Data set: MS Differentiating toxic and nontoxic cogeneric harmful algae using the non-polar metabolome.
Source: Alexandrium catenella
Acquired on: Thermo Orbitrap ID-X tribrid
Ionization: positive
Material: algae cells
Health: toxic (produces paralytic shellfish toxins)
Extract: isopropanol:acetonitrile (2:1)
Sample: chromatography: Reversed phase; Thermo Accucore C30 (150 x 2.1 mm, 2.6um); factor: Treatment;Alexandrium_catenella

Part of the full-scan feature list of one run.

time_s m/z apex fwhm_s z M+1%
705 926.745 1.0e6 3 - -
705 890.724 9.9e5 2 1 53
705 918.849 9.9e5 2 1 67
705 912.729 9.7e5 2 1 60
705 906.682 8.6e5 2 1 56
705 700.628 8.6e5 2 1 48
705 855.742 8.6e5 2 1 57
705 818.724 7.9e5 2 1 55
705 992.864 7.9e5 2 1 59
705 699.596 7.8e5 3 - -
705 932.864 7.8e5 2 1 79
705 630.509 7.5e5 2 1 26
705 976.599 7.5e5 3 1 44
705 920.865 7.4e5 2 1 78
705 680.480 7.2e5 2 1 64
705 902.817 7.1e5 2 1 46
705 397.415 7.1e5 2 1 25
705 658.541 7.1e5 2 1 40
705 842.724 7.1e5 3 1 74
705 873.695 7.0e5 2 1 45
705 820.739 7.0e5 2 1 72
705 964.833 6.5e5 3 1 46
705 891.648 6.4e5 2 1 56
705 948.568 6.2e5 3 - -
705 920.698 6.1e5 2 - -
705 684.557 5.9e5 2 1 67
705 1007.884 5.8e5 2 - -
705 910.713 5.7e5 3 - -
705 952.833 5.6e5 2 1 60
705 904.833 5.4e5 2 1 70
705 973.726 5.3e5 2 1 51
705 960.896 5.3e5 2 1 62
705 978.849 5.1e5 3 1 82
705 799.679 5.1e5 2 1 44
705 812.531 4.9e5 3 - -
705 901.580 4.7e5 3 - -
705 768.708 4.7e5 2 - -
705 784.525 4.6e5 3 - -
705 663.454 4.6e5 2 1 36
705 1014.755 4.5e5 2 1 28
705 1002.849 4.4e5 2 1 63
705 935.883 4.4e5 3 - -
705 436.342 4.2e5 6 1 26
705 866.724 4.2e5 3 - -
705 790.692 4.1e5 3 - -
705 1006.880 4.1e5 3 - -
705 864.802 4.0e5 2 1 82
705 938.817 4.0e5 3 1 71
705 608.525 3.9e5 3 - -
705 705.583 3.9e5 2 1 33
705 425.447 3.8e5 3 - -
705 935.696 3.8e5 3 - -
705 974.814 6.5e5 6 1 43
706 226.951 2.2e6 7 1 3
706 430.914 1.8e6 7 1 6
706 498.901 1.4e6 7 1 11
706 566.889 1.3e6 7 1 9
706 702.864 1.1e6 7 1 14
706 634.876 1.0e6 6 1 11
706 770.851 1.0e6 7 1 13
706 362.926 9.8e5 7 1 4
706 838.839 8.7e5 7 1 18
706 906.826 6.7e5 7 1 24
706 1042.801 5.6e5 6 1 22
706 158.964 5.4e5 6 - -
706 1110.788 4.5e5 6 1 22
706 1178.775 4.1e5 4 1 19
711 800.604 9.0e5 4 1 50
711 772.572 6.2e5 4 1 49
711 814.619 4.8e5 4 1 61
